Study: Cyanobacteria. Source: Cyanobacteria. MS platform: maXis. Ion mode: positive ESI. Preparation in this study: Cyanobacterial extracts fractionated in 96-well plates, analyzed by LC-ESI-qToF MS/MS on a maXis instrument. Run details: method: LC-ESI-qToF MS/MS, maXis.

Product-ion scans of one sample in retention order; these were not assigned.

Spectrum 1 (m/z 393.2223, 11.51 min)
159.044	100
179.080	25
185.064	25
189.077	25
202.093	40
207.228	27
210.993	30
227.057	41
327.107	26
355.286	26
379.399	28
391.374	30
391.432	55

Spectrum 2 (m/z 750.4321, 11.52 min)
133.167	11
159.047	11
209.218	10
227.060	40
227.154	9
245.042	10
291.333	11
295.089	19
314.242	10
316.193	9
390.031	9
435.447	11
448.112	11
479.511	10
520.694	19
593.079	11
619.691	9
664.749	10
693.691	13
709.720	100
710.439	11
710.730	46
710.820	13
711.723	42
712.726	42
747.213	27
747.999	18
748.215	23

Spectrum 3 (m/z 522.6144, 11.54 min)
212.221	3
240.785	3
251.004	3
257.224	3
277.234	4
373.286	3
455.533	4
459.157	3
464.751	3
480.383	3
519.684	4
520.099	3
520.558	4
520.683	100
520.806	5
520.834	11

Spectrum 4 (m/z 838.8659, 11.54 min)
153.113	11
159.040	9
181.153	11
195.055	10
201.045	11
217.211	16
226.258	12
227.061	100
278.328	10
295.081	16
363.102	11
363.145	9
373.455	9
402.354	11
402.481	9
431.127	9
509.620	9
520.685	10
567.159	26
568.181	11
635.175	15
698.802	9
703.208	28
705.192	13
711.823	9
771.226	15
771.854	15
835.958	10

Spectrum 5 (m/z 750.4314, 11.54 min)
147.191	7
159.042	6
162.967	6
209.100	6
227.062	17
253.002	6
263.297	8
431.124	7
471.446	6
495.800	10
545.210	8
549.714	6
550.073	6
601.774	6
663.272	8
693.682	9
694.674	6
696.691	11
709.722	100
710.727	37
711.720	63
712.727	14
713.725	10
720.197	6
747.198	13
747.945	7
748.863	6
748.931	6

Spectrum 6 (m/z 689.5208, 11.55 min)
201.191	63
213.106	64
217.030	59
228.073	76
230.240	51
266.088	100
301.366	54
306.353	66
345.919	53
363.099	55
371.408	54
379.469	51
414.969	51
420.143	52
502.504	52
520.682	52
540.687	55
542.689	53
545.633	53
621.771	77
674.206	51
685.847	59
686.564	59
686.616	57
686.817	77
687.268	72
687.725	61
687.842	58

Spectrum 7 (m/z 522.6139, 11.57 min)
91.015	5
184.976	12
227.062	6
244.092	6
251.307	5
305.044	4
321.300	5
331.013	5
336.381	4
389.041	5
452.446	5
453.166	5
470.715	4
480.747	9
483.580	4
486.032	5
486.537	4
504.666	5
519.560	6
520.077	4
520.587	6
520.680	100
520.828	13

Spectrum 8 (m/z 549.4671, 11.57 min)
107.062	38
121.121	35
164.196	35
195.233	39
217.030	36
227.063	37
237.295	35
279.345	40
291.329	38
305.124	42
309.913	34
465.467	44
478.691	34
481.492	100
482.494	38
489.673	50
493.787	47
494.800	36
520.694	51
520.825	35
534.815	38
538.204	37
546.642	38
546.723	64
546.818	38
547.639	41

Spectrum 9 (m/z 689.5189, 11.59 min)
108.140	45
136.177	38
159.039	35
171.195	33
227.062	100
228.272	38
243.297	45
250.308	40
267.246	43
271.106	37
272.332	43
301.370	38
303.263	35
421.088	38
431.132	39
499.154	36
505.494	33
561.713	46
570.575	37
619.661	37
619.766	34
619.815	34
647.059	35
686.770	37
686.838	51
687.730	39
687.787	39
687.841	79

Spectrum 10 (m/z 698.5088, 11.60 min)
123.127	11
159.047	25
217.194	11
227.059	100
287.067	10
287.260	15
295.085	20
309.329	11
330.392	15
357.315	14
364.101	15
425.485	13
431.116	44
456.490	14
457.056	11
499.145	13
509.831	11
564.742	12
567.163	34
633.604	11
633.739	12
634.642	10
635.190	19
696.314	13
696.335	14
696.899	11
696.943	11

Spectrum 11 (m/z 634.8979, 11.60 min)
133.165	10
159.042	47
160.042	9
177.204	8
185.221	10
191.213	9
193.211	8
227.058	80
228.063	11
231.050	9
235.206	9
237.221	8
295.074	9
363.102	64
364.113	16
375.378	9
431.122	46
432.119	12
497.181	8
511.809	12
533.127	9
593.720	9
599.189	10
630.621	9
631.206	9
631.571	9
631.758	9
632.862	100

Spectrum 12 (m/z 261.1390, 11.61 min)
172.181	25
201.234	30
203.164	24
211.181	30
218.160	22
219.197	28
222.079	23
227.920	24
230.984	26
234.848	33
238.028	22
259.243	100
259.300	27

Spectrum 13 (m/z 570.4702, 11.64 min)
151.148	5
159.040	7
177.176	7
185.191	9
188.158	5
189.165	5
191.196	5
203.208	6
204.217	5
227.060	8
244.061	7
244.248	10
245.254	7
295.082	12
304.297	10
346.286	6
363.098	17
364.102	7
391.196	5
431.127	16
432.124	8
510.676	100
511.682	24
512.669	8
539.705	6
546.945	6
567.911	7
568.872	7

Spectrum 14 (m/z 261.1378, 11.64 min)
133.158	64
180.995	100
189.074	64
206.237	60
215.093	82
259.198	45
259.235	55

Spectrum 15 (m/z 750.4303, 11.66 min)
693.682	6
709.723	100
710.726	54
711.723	51
712.727	18
713.726	5
747.204	3

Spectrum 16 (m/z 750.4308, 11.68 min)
693.685	5
709.722	100
710.725	54
711.722	57
712.726	19
713.724	5

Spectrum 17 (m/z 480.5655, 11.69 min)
178.223	47
209.141	33
227.061	29
245.038	43
266.101	48
343.303	51
397.374	35
419.507	36
441.506	100
442.516	48
445.701	32
463.732	33
465.680	33
477.656	37
477.699	70
478.034	35
478.771	27

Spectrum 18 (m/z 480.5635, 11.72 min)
227.064	73
229.262	37
252.992	39
259.104	40
267.102	41
289.328	45
332.225	45
338.231	39
399.356	54
440.262	35
441.514	100
477.546	36
478.512	48

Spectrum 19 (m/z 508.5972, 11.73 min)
141.930	48
159.039	87
207.233	42
227.066	38
228.057	36
254.257	46
259.242	54
297.326	43
338.924	39
344.063	37
371.335	40
439.363	43
441.507	52
450.035	46
450.703	36
466.725	41
469.546	37
473.492	38
492.742	40
505.073	36
505.699	100
506.578	39
506.818	78

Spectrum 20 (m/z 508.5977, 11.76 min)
119.891	43
156.148	42
227.059	64
230.243	44
246.018	35
255.293	36
273.932	32
303.228	43
306.060	32
307.045	37
331.326	38
371.341	88
372.348	39
420.441	38
423.344	33
429.222	34
437.447	44
438.447	39
439.362	37
441.328	39
459.457	43
468.025	39
505.551	43
505.700	100
505.768	48
506.680	42
506.713	53
506.772	60

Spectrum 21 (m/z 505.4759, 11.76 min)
159.043	53
171.023	42
171.143	40
236.287	39
285.256	43
321.016	74
337.087	42
371.343	37
424.349	46
434.417	39
437.169	43
437.452	52
438.445	46
439.089	38
439.364	36
441.504	29
445.112	60
459.453	82
474.433	37
491.666	38
502.522	66
502.569	36
502.777	29
502.975	38
503.525	40
503.665	42
503.706	100

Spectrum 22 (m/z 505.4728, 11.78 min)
127.171	45
137.124	61
184.973	42
230.899	45
243.234	49
267.090	60
305.123	52
333.264	51
353.412	46
363.107	69
369.125	43
371.343	100
377.042	53
394.075	46
412.455	60
422.395	47
433.380	45
437.443	51
439.398	45
479.459	46
502.586	55
502.741	49
503.530	59

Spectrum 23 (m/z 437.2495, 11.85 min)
133.052	57
144.154	65
172.194	57
184.978	98
200.033	75
227.059	54
251.206	74
253.000	97
267.106	69
286.912	60
301.180	74
301.315	63
321.030	66
352.350	68
367.330	58
369.443	57
371.336	66
371.435	57
373.336	60
383.353	65
406.923	66
434.429	55
434.499	65
434.887	60
435.426	72
435.498	100

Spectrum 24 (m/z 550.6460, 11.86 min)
159.037	54
199.192	35
227.058	52
228.064	46
244.058	38
249.031	38
278.053	37
297.059	44
311.296	33
360.052	33
363.103	47
422.121	37
431.130	42
481.495	100
485.467	36
504.506	38
505.494	44
507.555	34
508.790	84
509.789	48
510.564	45
533.767	43
540.503	44
545.633	42
547.872	36
548.119	38
548.733	36
549.140	57

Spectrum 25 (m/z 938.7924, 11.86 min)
227.059	100
295.080	34
363.100	36
431.117	38
494.792	23
499.141	28
503.486	24
514.473	24
539.498	22
540.463	23
540.494	21
550.518	38
557.481	49
558.494	29
559.482	32
571.507	40
585.528	48
586.531	21
627.558	29
635.170	24
643.557	21
644.565	32
771.231	26
771.727	21
865.925	22
923.977	22
935.995	28
936.101	21

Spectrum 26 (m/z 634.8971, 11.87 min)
91.019	9
157.165	11
159.040	48
184.088	11
191.192	16
227.061	100
235.212	14
243.297	9
300.348	11
349.405	9
363.102	91
377.081	10
379.458	9
431.122	75
432.119	9
499.143	48
500.148	19
501.403	9
555.607	10
567.167	12
569.578	12
569.625	14
631.652	10
631.778	10
631.835	13
632.760	14
632.796	11
632.859	50

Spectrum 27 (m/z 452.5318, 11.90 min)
59.976	76
182.979	78
217.018	78
319.050	80
321.301	70
337.376	74
371.397	92
385.328	72
387.351	70
413.398	80
437.690	82
449.411	74
449.492	82
450.423	100
450.465	74
450.507	90

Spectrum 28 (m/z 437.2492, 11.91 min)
159.039	53
171.146	50
231.159	74
254.000	51
262.261	67
265.236	55
292.010	47
321.297	50
336.342	58
341.333	46
349.338	47
357.308	54
371.335	100
372.334	50
381.742	51
389.038	53
402.470	49
434.493	47
434.650	66
435.431	45
435.499	79

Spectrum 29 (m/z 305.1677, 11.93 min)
235.245	64
301.277	62
303.286	100

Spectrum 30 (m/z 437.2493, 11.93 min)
159.041	100
167.089	65
169.141	43
180.853	59
184.980	52
207.007	56
233.088	38
244.052	45
252.996	44
254.004	44
273.192	56
299.119	51
301.122	56
303.125	59
316.127	39
321.023	37
329.394	40
371.332	54
373.345	44
434.962	43
435.485	39

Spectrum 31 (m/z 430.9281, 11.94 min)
159.040	19
161.100	4
227.020	4
227.061	100
228.063	5
229.067	4
266.088	3
295.081	6
363.099	3
364.094	4
389.046	4
429.391	4

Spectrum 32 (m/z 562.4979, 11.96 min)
159.042	77
183.144	27
191.199	29
227.059	100
276.287	28
285.209	33
293.096	47
295.085	40
308.343	39
333.282	31
363.098	90
417.472	34
421.083	31
423.366	28
430.139	28
431.114	31
445.361	32
453.782	34
461.708	28
500.659	30
515.580	39
516.732	37
516.846	32
520.827	30
559.664	52
559.738	29
559.787	31
559.824	31

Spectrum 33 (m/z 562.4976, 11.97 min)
157.030	15
159.038	37
173.175	13
187.150	13
219.208	17
227.058	100
295.081	24
354.667	14
361.107	15
363.100	79
429.152	14
431.117	35
457.550	15
463.900	15
469.542	13
480.794	18
481.693	15
492.691	14
499.682	18
515.538	16
521.008	14
522.033	17
530.566	17
539.106	13
559.650	23
559.791	22
559.823	27
560.659	24

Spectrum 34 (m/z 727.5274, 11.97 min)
119.144	31
120.144	32
159.037	35
219.020	31
227.059	100
259.326	27
287.057	28
321.016	61
352.967	29
353.263	36
363.099	39
376.412	35
389.035	39
438.681	33
459.485	30
470.142	31
514.020	29
562.761	30
614.741	28
657.684	39
664.888	28
682.805	28
684.844	35
685.767	98
686.773	55
725.142	35
725.426	28
725.883	47

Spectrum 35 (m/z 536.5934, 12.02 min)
130.051	87
137.164	44
159.039	44
175.177	43
210.834	51
227.060	59
266.090	79
274.932	53
302.110	43
318.936	51
319.942	48
402.118	46
427.002	43
428.492	44
454.057	47
508.722	46
521.849	53
533.583	50
533.618	48
533.706	99
533.832	68
534.365	44
534.642	100
534.713	44
534.756	53
534.811	50
534.848	74
536.596	86

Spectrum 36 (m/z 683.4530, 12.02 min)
159.038	100
165.001	42
201.048	45
214.224	42
227.059	86
321.997	40
357.417	37
363.099	44
380.093	49
421.087	42
437.398	44
442.521	43
444.756	37
477.774	52
497.515	40
499.137	43
511.541	38
547.756	37
550.186	38
601.599	43
612.788	45
614.632	44
615.763	41
619.820	39
623.836	39
679.786	51
679.876	44
680.818	63

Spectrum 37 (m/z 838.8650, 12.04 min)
149.119	8
159.039	11
175.201	8
214.991	7
217.030	8
225.092	8
227.060	100
228.069	15
266.094	13
295.078	15
321.026	9
327.075	8
347.368	8
363.101	29
431.123	11
435.318	7
469.546	7
494.801	11
499.145	10
500.136	12
556.709	8
567.158	31
635.186	14
703.199	28
704.221	9
739.904	7
771.227	9
837.151	9

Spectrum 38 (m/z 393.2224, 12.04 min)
149.090	25
159.042	30
159.067	33
173.136	26
189.075	44
227.055	100
271.805	34
328.232	27

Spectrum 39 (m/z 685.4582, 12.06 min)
105.885	9
130.050	8
133.052	11
151.147	9
227.062	26
243.039	15
277.314	9
288.331	10
309.284	9
317.356	10
333.006	10
343.296	9
363.109	11
396.205	9
431.126	15
487.698	9
531.769	10
571.133	9
583.170	10
601.796	10
610.780	10
664.786	15
665.778	13
671.326	9
682.667	9
682.698	11
682.902	9
683.765	100

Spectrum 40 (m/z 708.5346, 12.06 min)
188.839	3
227.061	6
254.289	4
350.382	4
363.348	4
371.048	3
439.414	22
440.418	10
494.806	5
495.505	100
495.821	5
496.509	28
497.514	8
507.388	4
551.596	51
552.596	21
553.602	10
607.684	20
608.685	7
639.895	4
663.622	4
663.773	67
664.776	23
665.783	6
705.759	4
705.798	5
706.819	7
706.870	5

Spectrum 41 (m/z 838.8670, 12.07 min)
159.040	19
173.162	18
174.175	9
227.060	100
228.063	9
229.070	8
231.093	10
241.026	8
253.005	11
293.106	9
295.078	20
323.016	8
363.101	31
431.120	21
494.809	10
499.144	15
519.882	9
525.083	12
557.147	8
560.701	9
567.164	40
635.176	24
686.758	11
703.202	26
742.258	9
743.913	9
771.223	17
773.864	8

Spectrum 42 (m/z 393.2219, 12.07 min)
159.040	52
161.112	61
171.143	60
227.060	100
228.992	69
308.220	57
325.314	58
352.979	51
353.256	90
355.148	52

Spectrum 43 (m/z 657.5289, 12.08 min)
130.050	57
135.134	48
157.070	44
159.047	54
185.978	78
227.060	100
263.249	45
266.085	46
294.359	55
297.258	45
321.016	45
323.356	49
385.337	66
390.217	51
415.473	44
420.516	54
421.092	48
423.165	54
458.421	45
459.563	50
489.150	68
493.492	57
606.213	50
654.943	51
655.670	81
655.803	51
655.870	67
655.920	52

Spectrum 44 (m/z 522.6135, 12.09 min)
184.972	38
200.160	42
219.029	38
227.060	41
254.001	48
257.215	35
272.824	36
293.172	49
321.029	61
385.224	39
385.372	36
387.399	50
395.853	40
463.451	37
463.991	63
464.737	40
469.457	50
480.744	35
486.131	47
489.780	35
506.795	41
514.405	39
516.584	34
519.547	44
519.588	40
519.733	34
520.600	41
520.839	100

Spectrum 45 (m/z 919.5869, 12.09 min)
159.041	22
194.084	10
227.061	40
257.224	100
258.190	10
258.227	20
260.225	10
261.236	10
261.255	35
263.246	15
266.093	11
363.100	25
494.811	17
520.478	13
535.492	13
536.538	12
559.495	14
564.535	10
567.158	11
578.579	10
591.545	22
607.555	16
622.591	15
677.622	18
685.774	22
687.783	15
703.206	11
785.973	11

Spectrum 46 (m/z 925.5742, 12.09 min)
159.043	34
168.867	30
227.063	100
258.225	43
259.199	42
261.236	88
261.262	61
262.149	37
263.253	60
263.863	30
266.089	52
275.332	32
295.082	63
363.104	53
431.131	35
494.812	30
501.592	30
514.487	30
516.141	36
584.160	48
613.539	30
625.181	32
678.629	51
685.769	36
696.822	33
893.965	35
922.465	32
922.986	42

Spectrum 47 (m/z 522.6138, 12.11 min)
141.121	27
184.220	32
217.034	34
246.044	33
255.004	31
266.083	33
289.309	29
309.102	33
309.971	39
319.068	33
321.021	34
329.384	30
341.690	27
353.073	28
357.323	29
457.066	30
467.681	27
480.745	66
487.031	34
501.582	39
503.568	27
516.244	27
519.488	28
519.569	27
519.688	27
520.073	36
520.505	30
520.834	100

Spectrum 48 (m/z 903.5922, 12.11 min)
159.039	8
227.061	57
241.292	15
245.218	10
295.081	8
363.099	13
431.123	16
431.217	8
459.442	9
474.465	10
477.467	9
503.485	10
531.492	10
547.528	10
567.167	9
576.641	8
591.545	9
635.181	10
771.216	11
809.925	9
825.931	46
826.930	25
827.934	11
853.937	33
854.951	10
885.980	100
886.984	82
887.988	34

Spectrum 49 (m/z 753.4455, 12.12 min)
94.122	5
157.063	5
201.051	5
227.061	13
322.026	5
363.104	5
406.342	5
419.459	5
419.961	5
424.465	5
482.415	5
494.811	7
552.721	5
567.191	5
619.754	5
663.776	4
683.778	8
685.769	100
686.771	56
687.770	9
688.795	5
703.789	5
709.720	25
710.730	19
711.724	24
712.722	11
749.852	8
750.874	5

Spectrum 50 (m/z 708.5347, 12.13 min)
439.416	20
440.417	4
495.505	83
496.509	26
497.511	7
551.595	42
552.597	14
553.602	4
607.683	16
608.688	9
663.774	100
664.780	54
665.778	11

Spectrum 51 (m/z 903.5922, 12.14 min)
227.060	37
241.289	24
243.201	11
245.216	15
363.101	28
473.459	11
485.468	11
503.485	12
531.500	23
545.518	13
559.499	13
575.555	11
591.539	19
592.542	18
635.183	18
703.215	17
771.224	16
810.930	17
825.930	85
826.935	27
827.927	16
853.941	15
854.937	12
855.946	14
884.906	12
885.980	100
886.985	70
887.989	33
